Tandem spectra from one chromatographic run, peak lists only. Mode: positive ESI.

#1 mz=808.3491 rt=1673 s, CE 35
797.2487	12
794.5886	8
792.5006	100
791.4723	38
790.0654	56
789.2383	10
780.4330	100
778.6861	27
776.1999	60
775.1738	12
764.8671	20
763.5159	20
761.8534	15
748.3281	13
746.5565	17
718.1793	13
684.9282	17
680.2924	32
674.0904	11
646.3582	41
645.2562	40
613.4471	9
579.9440	15
544.2406	12
534.3646	10
524.2297	8
492.4009	8
467.2834	8

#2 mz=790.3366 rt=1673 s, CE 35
758.2740	43
757.2420	100
740.3311	2
739.2849	4
669.3593	2
668.2218	11
667.2099	11
666.2086	12
636.2630	4
635.2789	4
634.1600	5

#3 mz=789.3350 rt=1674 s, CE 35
757.2527	100
739.2909	4
668.2520	5
667.1921	6
666.1916	11
636.2545	3
634.2164	5

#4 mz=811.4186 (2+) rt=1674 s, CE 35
1222.5560	5
1221.5120	5
1166.5259	3
1165.5811	10
1164.5420	17
1066.5371	4
1065.5450	8
995.5657	2
994.4543	5
801.8305	6
793.9892	3
793.1517	6
788.5821	12
787.8475	9
737.4996	19
736.6115	100
727.7665	5
723.5960	3
722.6248	11
680.9911	8
680.0807	49
666.5452	9
665.7971	7
308.3223	3

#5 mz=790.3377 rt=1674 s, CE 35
758.2097	42
757.2327	100
740.3275	2
739.2786	4
668.2569	6
667.2081	10
666.1826	13
636.2817	2
635.2432	3
634.2148	5
621.2471	2

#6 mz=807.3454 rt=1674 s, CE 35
791.9761	10
789.2491	32
787.9769	5
779.1158	6
775.3973	100
774.0562	36
757.3033	9
752.3952	10
746.5500	9
739.2534	5
719.6691	5
714.2490	3
710.1613	18
686.6832	7
667.3069	4
666.1222	5
653.4352	4
645.0981	82
643.9884	26
642.9501	4
641.5603	5
630.3578	3
626.5131	5
613.4584	25
612.7552	20
600.9503	10
593.6364	5
522.5010	4

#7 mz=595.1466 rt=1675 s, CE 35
585.8929	7
579.1991	6
578.2021	9
577.2427	47
576.3311	38
571.2455	6
567.1332	7
566.1614	13
563.4273	11
558.2993	12
551.1848	29
550.3145	19
509.0959	43
505.0427	6
475.1732	14
434.1928	42
431.1389	6
430.2879	6
429.2438	17
413.0872	9
395.0465	9
389.1967	14
383.2390	21
329.1982	11
309.0552	82
290.9538	10
287.1557	100
195.0418	7

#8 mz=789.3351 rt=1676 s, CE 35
757.2101	100
739.2777	4
668.2593	2
667.1949	3
666.2158	11
634.1913	6

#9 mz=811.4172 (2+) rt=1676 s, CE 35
1222.6096	8
1221.5876	10
1166.5991	7
1165.6401	18
1164.6355	30
1066.4485	6
1065.4749	11
995.4394	4
994.4238	5
802.0854	6
801.4100	5
794.0551	7
793.1645	15
788.9562	9
788.0919	32
738.0044	4
737.0678	89
736.3937	100
728.1955	5
727.4111	4
723.1109	11
722.4691	12
680.9977	16
680.0821	87
671.4612	4
666.9786	4
666.0548	20
308.2630	6

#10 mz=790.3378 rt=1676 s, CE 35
758.2048	35
757.2452	100
740.3047	2
739.2547	3
668.2228	3
667.2250	6
666.1658	13
635.2437	2
634.2063	4

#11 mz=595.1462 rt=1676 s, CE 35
579.0717	6
578.1389	9
577.2060	25
576.2662	14
567.1301	7
563.2304	7
562.2104	7
559.1822	10
558.1911	6
551.0938	7
549.9157	5
548.9633	6
535.7244	5
534.2678	5
531.1988	4
509.1255	15
475.1728	9
434.2333	21
429.1561	11
427.1232	6
397.2307	11
389.0195	5
383.2870	19
354.1855	5
329.0920	11
309.0572	67
291.1607	11
287.0938	100

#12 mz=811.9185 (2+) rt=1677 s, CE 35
1223.6833	4
1222.6278	6
1221.7513	4
1166.6008	6
1165.5389	20
1164.4769	7
1066.5015	8
1065.5100	4
995.4711	4
994.3495	2
802.1546	11
794.1701	8
793.3571	6
789.6152	3
788.5501	21
779.4048	3
737.5190	44
736.8100	100
728.5469	4
727.8076	3
723.6681	5
722.8634	12
681.0191	19
680.2490	44
667.0479	4
666.2980	14
456.3046	3
308.2053	2

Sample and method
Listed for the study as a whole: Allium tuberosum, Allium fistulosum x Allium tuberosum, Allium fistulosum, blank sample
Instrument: LTQ-FT (Thermo Fisher Scientific)
Sample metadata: organism: Allium fistulosum x Allium tuberosum; tissue: leaf; cultivar: Nakamidori
Project: Comaparaive metabolite analysis of three Allium species
Repository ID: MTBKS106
